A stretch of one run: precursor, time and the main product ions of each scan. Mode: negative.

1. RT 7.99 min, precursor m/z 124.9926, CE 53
strong (>30%): 80.9656
medium (5-30%): 96.9611
weak (<5%): 79.9578

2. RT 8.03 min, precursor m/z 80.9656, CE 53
strong (>30%): 80.9656
weak (<5%): 63.9623

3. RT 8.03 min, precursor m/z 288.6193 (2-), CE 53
strong (>30%): 79.9577 96.9611
medium (5-30%): 80.9656 288.6194 480.2781 481.2828
weak (<5%): 95.9533 106.9821 124.0086

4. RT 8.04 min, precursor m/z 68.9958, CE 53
strong (>30%): 51.3466 56.2017 58.1716 59.5035

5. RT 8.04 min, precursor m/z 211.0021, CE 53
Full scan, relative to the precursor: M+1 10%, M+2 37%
strong (>30%): 53.9457 87.0095 104.0768 109.9596 187.2259

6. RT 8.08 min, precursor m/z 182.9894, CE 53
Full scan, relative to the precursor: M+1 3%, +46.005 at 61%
strong (>30%): 68.9958
medium (5-30%): 112.9871

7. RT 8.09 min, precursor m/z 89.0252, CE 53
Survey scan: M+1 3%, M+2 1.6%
strong (>30%): 89.0251
weak (<5%): 52.9087 71.0140 87.0093

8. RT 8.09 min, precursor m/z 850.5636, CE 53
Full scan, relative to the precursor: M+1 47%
strong (>30%): 78.9595
medium (5-30%): 91.9900 107.1018 128.9862 255.2336 790.5413 850.5649

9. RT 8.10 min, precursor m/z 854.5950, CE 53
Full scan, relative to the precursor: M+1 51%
strong (>30%): 78.9594 91.9935 854.5970
medium (5-30%): 91.9873 98.9860 281.8623 283.2637 480.3481 698.7782 794.5746

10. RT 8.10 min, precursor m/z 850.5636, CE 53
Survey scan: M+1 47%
strong (>30%): 78.9594
medium (5-30%): 73.9553 74.8761 91.9917 132.1633 281.2503 298.8639 414.7646 724.3729

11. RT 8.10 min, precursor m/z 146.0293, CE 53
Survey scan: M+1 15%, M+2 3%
strong (>30%): 56.7947 75.9813 91.4402 107.5022 114.0429 122.6779 131.2254

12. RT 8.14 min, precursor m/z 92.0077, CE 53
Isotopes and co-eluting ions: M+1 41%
strong (>30%): 54.0801 59.0352 85.9553

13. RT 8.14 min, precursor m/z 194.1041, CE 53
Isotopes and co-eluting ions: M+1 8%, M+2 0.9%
strong (>30%): 65.9166 91.9893
medium (5-30%): 50.0332 58.0062 58.0902 60.0028 100.8870

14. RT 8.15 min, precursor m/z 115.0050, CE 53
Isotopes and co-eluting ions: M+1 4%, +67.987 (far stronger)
strong (>30%): 50.4895 58.5578 69.4109 90.2994 105.6381

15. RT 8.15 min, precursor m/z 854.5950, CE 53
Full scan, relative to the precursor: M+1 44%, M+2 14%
strong (>30%): 78.9595 91.9917 795.5837
medium (5-30%): 110.8944 150.8616 186.2144 625.9131 768.1521

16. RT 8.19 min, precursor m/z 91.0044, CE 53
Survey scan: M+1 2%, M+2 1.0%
strong (>30%): 50.4114 51.7733 58.7067 62.6434 68.8312 72.7491 80.7609 85.4855

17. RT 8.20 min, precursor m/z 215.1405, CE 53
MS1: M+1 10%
strong (>30%): 91.9904 215.1407
medium (5-30%): 54.9609 116.0733 171.1519

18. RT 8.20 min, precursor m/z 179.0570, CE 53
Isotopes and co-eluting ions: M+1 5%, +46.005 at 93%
strong (>30%): 52.6642 59.0138 71.0141 88.5457 91.9904 120.6366 126.7896 131.3675 133.2600 167.2526

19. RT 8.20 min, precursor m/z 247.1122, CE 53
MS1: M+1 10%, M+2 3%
strong (>30%): 65.7011 77.5227 86.7186 89.2768 91.9940 114.2782 173.5303 247.1129

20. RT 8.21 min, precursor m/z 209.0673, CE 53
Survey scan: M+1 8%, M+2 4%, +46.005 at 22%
strong (>30%): 59.0140 64.9543 91.9900 134.0397

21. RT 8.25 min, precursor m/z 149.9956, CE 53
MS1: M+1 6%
strong (>30%): 56.2140 57.0816 64.1226 65.1792 106.0049 149.9962

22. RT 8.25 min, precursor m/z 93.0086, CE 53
strong (>30%): 54.3217 63.1461 66.3735 71.9948 85.9122

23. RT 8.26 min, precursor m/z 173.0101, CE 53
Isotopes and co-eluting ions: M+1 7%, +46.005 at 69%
strong (>30%): 68.0548 91.9881 91.9939 98.8578 119.8486 143.0005 148.8501 154.1178 157.8505

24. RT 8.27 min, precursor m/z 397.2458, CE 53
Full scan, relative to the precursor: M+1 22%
strong (>30%): 91.9910 397.2486
medium (5-30%): 75.9803 79.0984 158.9258 243.1727 393.0274

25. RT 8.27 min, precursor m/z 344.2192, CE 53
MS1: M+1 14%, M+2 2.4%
strong (>30%): 69.0425 74.0252 91.9884 91.9933 141.1560 284.9717 316.0021 344.2200

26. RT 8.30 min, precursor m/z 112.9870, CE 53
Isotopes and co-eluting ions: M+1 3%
strong (>30%): 68.9959
weak (<5%): 56.1321 63.7416 68.4940

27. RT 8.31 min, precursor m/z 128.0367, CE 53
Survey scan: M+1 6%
strong (>30%): 128.0369
medium (5-30%): 52.4111 61.9244 74.3343 83.8081 84.9006

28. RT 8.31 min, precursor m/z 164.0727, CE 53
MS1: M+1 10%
strong (>30%): 72.0093 148.0496
medium (5-30%): 52.0381 73.0126 146.8213

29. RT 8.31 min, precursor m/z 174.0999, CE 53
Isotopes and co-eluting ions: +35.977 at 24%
strong (>30%): 91.9925 156.0764 174.1002
medium (5-30%): 75.0133 78.9020 105.9854 156.8951 167.8697

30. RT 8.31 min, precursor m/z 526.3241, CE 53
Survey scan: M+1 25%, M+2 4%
strong (>30%): 114.0576 186.1262 526.3252
medium (5-30%): 66.0349 82.0671 129.1053 131.0490 195.1491 445.8710

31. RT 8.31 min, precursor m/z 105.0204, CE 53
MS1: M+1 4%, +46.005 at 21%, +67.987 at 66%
strong (>30%): 72.9933 105.0205
medium (5-30%): 59.0138 75.0090 86.8781 91.9902 91.9957 93.0507

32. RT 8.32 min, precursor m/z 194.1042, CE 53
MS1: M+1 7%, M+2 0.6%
strong (>30%): 91.9866 91.9930
medium (5-30%): 59.0138

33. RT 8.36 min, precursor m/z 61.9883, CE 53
strong (>30%): 61.9884
weak (<5%): 56.9602

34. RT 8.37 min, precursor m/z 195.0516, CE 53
strong (>30%): 50.8598 59.0137 66.6091

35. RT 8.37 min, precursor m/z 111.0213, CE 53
strong (>30%): 60.8082 64.4090 68.2431 91.9905 96.1115 111.0214

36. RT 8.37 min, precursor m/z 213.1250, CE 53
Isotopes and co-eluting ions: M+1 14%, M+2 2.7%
strong (>30%): 91.9915 213.1237
medium (5-30%): 93.5211 105.4338 114.5598 115.7081 141.3154

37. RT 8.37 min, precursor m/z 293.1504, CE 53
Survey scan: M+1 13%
strong (>30%): 56.7759 59.3875 60.4223 76.1523 87.9285 91.9911 149.4420 149.9655

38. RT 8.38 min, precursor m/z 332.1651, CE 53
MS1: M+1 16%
strong (>30%): 64.9066 79.1149 91.9889 91.9939 195.1077

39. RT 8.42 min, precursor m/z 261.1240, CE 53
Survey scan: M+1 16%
strong (>30%): 59.6666 71.1736 73.3175 82.4739 82.9577 91.9917 167.7568 221.2988 261.1257

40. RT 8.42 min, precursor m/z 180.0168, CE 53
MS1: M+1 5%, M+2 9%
strong (>30%): 91.9923 92.9848
medium (5-30%): 53.2655 80.7136 85.8081 90.6244 106.0670 130.1899

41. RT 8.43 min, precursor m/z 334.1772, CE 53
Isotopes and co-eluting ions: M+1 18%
strong (>30%): 56.6912 57.8219 66.3658 92.8409 104.0810 321.8961

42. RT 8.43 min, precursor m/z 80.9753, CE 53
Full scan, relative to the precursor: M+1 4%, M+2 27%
strong (>30%): 64.3184

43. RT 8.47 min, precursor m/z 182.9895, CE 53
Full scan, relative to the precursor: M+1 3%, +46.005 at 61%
strong (>30%): 68.9958
medium (5-30%): 112.9871

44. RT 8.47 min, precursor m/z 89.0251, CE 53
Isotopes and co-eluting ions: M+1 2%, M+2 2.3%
strong (>30%): 89.0251
weak (<5%): 58.9614 71.0140 87.0091

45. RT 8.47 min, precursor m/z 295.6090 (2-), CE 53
strong (>30%): 79.9577 96.9611
medium (5-30%): 80.9660 91.9914 106.9825 124.0094 295.6106 494.2604
weak (<5%): 87.1254 472.3646

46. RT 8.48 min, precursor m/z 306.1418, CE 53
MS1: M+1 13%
strong (>30%): 71.0252 97.0054 114.0324 120.0348 202.0020 261.7363 267.3190
medium (5-30%): 57.9908

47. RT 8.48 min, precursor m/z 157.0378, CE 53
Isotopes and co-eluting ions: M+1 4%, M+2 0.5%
strong (>30%): 55.4440 55.7250 91.9919 98.0087 141.7849 146.6605

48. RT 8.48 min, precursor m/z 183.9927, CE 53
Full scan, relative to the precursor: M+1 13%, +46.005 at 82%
strong (>30%): 68.9959 69.9993
medium (5-30%): 91.9923 112.9875 113.9906 151.1868 165.0719

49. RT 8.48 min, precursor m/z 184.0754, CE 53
strong (>30%): 68.9958 69.9993
medium (5-30%): 91.9927 113.9904 151.8685

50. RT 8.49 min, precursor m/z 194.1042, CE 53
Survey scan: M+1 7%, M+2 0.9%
strong (>30%): 60.2228 67.2119 72.0358 73.6916 91.9910 97.2651

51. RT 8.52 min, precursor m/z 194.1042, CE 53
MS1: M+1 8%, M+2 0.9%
strong (>30%): 52.6811 72.1680 86.8270 92.4311 120.5145

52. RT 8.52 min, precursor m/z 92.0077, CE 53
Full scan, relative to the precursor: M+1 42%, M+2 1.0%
strong (>30%): 62.8559 70.9642 73.4690 77.8613 86.4186

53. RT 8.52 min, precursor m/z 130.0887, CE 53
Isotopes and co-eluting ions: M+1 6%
strong (>30%): 130.0887
weak (<5%): 88.0411 91.9897 91.9946

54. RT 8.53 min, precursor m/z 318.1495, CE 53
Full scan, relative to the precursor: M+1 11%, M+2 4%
strong (>30%): 88.0409 91.9921 318.1502
medium (5-30%): 68.0728 131.8235 256.2323

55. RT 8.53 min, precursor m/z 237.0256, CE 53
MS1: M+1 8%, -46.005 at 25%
strong (>30%): 71.0141 91.9914 112.9897 128.1011
medium (5-30%): 53.9250 73.9118 172.0139

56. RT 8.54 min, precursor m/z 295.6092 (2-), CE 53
strong (>30%): 79.9577 96.9611
medium (5-30%): 80.9657 295.6104 494.2592
weak (<5%): 91.9906 106.9822 124.0091 197.0073 495.2589

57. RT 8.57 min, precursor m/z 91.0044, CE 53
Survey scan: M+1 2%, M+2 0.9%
strong (>30%): 55.8251 62.2265

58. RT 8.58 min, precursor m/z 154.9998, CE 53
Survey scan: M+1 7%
strong (>30%): 55.0188 91.9933 155.0002
medium (5-30%): 52.9684 83.0142

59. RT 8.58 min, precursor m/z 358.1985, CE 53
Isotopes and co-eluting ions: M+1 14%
strong (>30%): 91.9910 116.0732 358.1993
medium (5-30%): 88.9200 119.1540 158.8756

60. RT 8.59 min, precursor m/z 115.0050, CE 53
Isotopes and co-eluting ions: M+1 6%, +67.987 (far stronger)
strong (>30%): 64.9554 65.9026 71.0138 91.9936

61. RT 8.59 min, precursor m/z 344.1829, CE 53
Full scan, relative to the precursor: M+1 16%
strong (>30%): 81.0224 91.9915 113.0372 130.0885 198.0727 338.7199 340.8151 344.1845

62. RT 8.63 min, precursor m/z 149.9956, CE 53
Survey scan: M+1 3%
strong (>30%): 73.0467 91.9927 106.0062 149.9958

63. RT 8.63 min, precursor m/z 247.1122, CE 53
strong (>30%): 64.0784 91.9894 130.9809 134.0309 203.1588

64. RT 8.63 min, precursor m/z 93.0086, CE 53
strong (>30%): 65.0005 65.0147 93.0104

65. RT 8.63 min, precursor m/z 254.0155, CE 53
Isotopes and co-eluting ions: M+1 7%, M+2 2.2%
strong (>30%): 61.9883
weak (<5%): 91.9892 105.9523 133.1555

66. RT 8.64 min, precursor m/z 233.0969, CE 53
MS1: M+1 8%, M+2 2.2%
strong (>30%): 91.9905 155.1207 176.0507
medium (5-30%): 185.7818

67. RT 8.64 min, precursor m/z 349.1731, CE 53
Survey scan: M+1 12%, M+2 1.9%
strong (>30%): 61.9884
medium (5-30%): 91.9886 91.9941 137.1658 233.7453 262.7540

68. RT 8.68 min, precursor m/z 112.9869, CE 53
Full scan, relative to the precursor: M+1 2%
strong (>30%): 68.9959
weak (<5%): 112.9876

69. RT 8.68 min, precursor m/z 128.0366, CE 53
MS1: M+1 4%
strong (>30%): 128.0368
medium (5-30%): 50.5133 61.2762 62.4849 71.8707 73.5196 91.9909 115.2455

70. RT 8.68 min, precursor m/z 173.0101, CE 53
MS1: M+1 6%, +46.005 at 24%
strong (>30%): 71.0143 91.9896 125.9837 143.0005

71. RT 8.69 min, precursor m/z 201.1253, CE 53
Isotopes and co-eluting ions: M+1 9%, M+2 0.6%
strong (>30%): 79.9579 84.9902 91.9919 159.8154

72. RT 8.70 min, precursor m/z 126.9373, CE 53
strong (>30%): 82.9469
medium (5-30%): 51.1573 54.9428 57.3489 57.7177 67.3702 68.4182 91.7826 91.9913 111.3020

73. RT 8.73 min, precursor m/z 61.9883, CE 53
strong (>30%): 61.9884

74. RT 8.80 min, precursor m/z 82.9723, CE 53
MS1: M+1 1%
strong (>30%): 50.3682 66.9590 67.8470

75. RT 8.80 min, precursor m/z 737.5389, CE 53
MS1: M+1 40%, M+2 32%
strong (>30%): 78.9594
weak (<5%): 168.0445

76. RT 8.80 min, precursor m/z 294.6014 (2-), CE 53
strong (>30%): 79.9579 96.9611
medium (5-30%): 80.9655 85.2484 89.2995 91.9893 302.0496 348.5500 452.1747 492.2435

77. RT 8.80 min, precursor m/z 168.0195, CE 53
strong (>30%): 69.0095 97.0248 125.0203
medium (5-30%): 70.0131 96.0214 124.0165 138.0960

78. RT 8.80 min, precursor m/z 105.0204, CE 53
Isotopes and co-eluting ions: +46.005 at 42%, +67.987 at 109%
strong (>30%): 59.0139 72.9937 75.0091 91.9912 105.0209

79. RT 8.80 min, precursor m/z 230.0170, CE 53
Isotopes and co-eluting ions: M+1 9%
strong (>30%): 68.9958 69.9993 167.0221
medium (5-30%): 61.9884 91.9881 91.9929 112.9872 118.9238 168.0989 218.7496

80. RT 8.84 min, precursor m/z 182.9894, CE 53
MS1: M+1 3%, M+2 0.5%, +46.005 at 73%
strong (>30%): 68.9958
medium (5-30%): 112.9871

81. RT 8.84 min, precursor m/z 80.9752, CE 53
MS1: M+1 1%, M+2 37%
strong (>30%): 73.5953

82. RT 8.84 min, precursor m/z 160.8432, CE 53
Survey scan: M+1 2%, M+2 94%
strong (>30%): 160.8434
weak (<5%): 59.8295 69.0201 96.1012 158.2894

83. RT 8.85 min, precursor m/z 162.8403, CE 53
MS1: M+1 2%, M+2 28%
strong (>30%): 162.8405
weak (<5%): 90.0449 91.9913 124.8513

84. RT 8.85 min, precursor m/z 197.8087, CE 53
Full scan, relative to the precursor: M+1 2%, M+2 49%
strong (>30%): 160.8443 162.8404 197.8088
medium (5-30%): 72.9323 91.9925 141.1548

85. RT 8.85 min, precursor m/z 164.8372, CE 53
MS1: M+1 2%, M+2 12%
strong (>30%): 164.8372
medium (5-30%): 58.5323 59.0989 62.2672 62.3721 81.7750 91.9909 100.4659 118.1391 119.7473

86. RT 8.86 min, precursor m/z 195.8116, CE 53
strong (>30%): 160.8433
medium (5-30%): 91.9873 91.9924 159.0208 195.8119

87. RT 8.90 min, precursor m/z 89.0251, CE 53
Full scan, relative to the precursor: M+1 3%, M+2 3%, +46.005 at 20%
strong (>30%): 89.0251
weak (<5%): 71.0039 71.0141 71.0687 76.8854 87.0096

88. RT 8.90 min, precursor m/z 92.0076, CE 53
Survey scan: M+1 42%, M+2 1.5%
strong (>30%): 53.9270 67.8951 83.9936

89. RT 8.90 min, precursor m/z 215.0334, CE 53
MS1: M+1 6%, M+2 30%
strong (>30%): 74.2986 86.5755 86.7194 91.9905 96.7276 97.8443 179.3473

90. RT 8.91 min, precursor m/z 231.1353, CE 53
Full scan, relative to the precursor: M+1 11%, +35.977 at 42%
strong (>30%): 130.0886 143.1201 187.1104 231.1354
medium (5-30%): 68.9959 73.0409 91.9903

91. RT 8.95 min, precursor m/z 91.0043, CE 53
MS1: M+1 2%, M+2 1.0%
strong (>30%): 71.1064

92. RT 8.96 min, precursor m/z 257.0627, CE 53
strong (>30%): 63.9292 91.9896 163.9935 196.2238

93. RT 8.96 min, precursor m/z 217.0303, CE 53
strong (>30%): 91.9888 91.9954
medium (5-30%): 51.8420 72.3925 81.6511

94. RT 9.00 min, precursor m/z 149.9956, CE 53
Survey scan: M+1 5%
strong (>30%): 91.9893 149.9960
medium (5-30%): 66.9915 80.0158

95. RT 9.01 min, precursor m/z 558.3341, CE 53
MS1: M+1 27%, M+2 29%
strong (>30%): 78.9594 284.2682
medium (5-30%): 283.2648 509.3443
weak (<5%): 91.9883 152.9979 168.0446 224.0708 282.2513

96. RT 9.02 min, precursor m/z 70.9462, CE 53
strong (>30%): 55.8199 56.1118 65.6865 67.0842

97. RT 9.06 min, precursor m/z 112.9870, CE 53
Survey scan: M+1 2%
strong (>30%): 68.9958
weak (<5%): 112.9872

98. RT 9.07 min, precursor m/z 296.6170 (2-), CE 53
strong (>30%): 79.9577 96.9611
medium (5-30%): 80.9655 106.9821 296.6173 496.2749
weak (<5%): 91.9915 95.9534 124.0094

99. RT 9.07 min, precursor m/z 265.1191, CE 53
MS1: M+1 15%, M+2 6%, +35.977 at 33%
strong (>30%): 73.0410 84.1169 91.9906 221.0936 265.1215

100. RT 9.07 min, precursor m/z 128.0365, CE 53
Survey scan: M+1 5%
strong (>30%): 91.9892 128.0369
medium (5-30%): 57.8644 79.0375 89.2317

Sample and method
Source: Mus musculus
Acquired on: Thermo Q Exactive Orbitrap
Sample: material: duodenum intestinal content; treatment: vehicle (saline); time: 4 h after injection; sample source: Intestinal content; chromatography: HILIC; Merck SeQuant ZIC-HILIC (150 x 2.1 mm, 5 µm); treatment group: Vehicle
Title: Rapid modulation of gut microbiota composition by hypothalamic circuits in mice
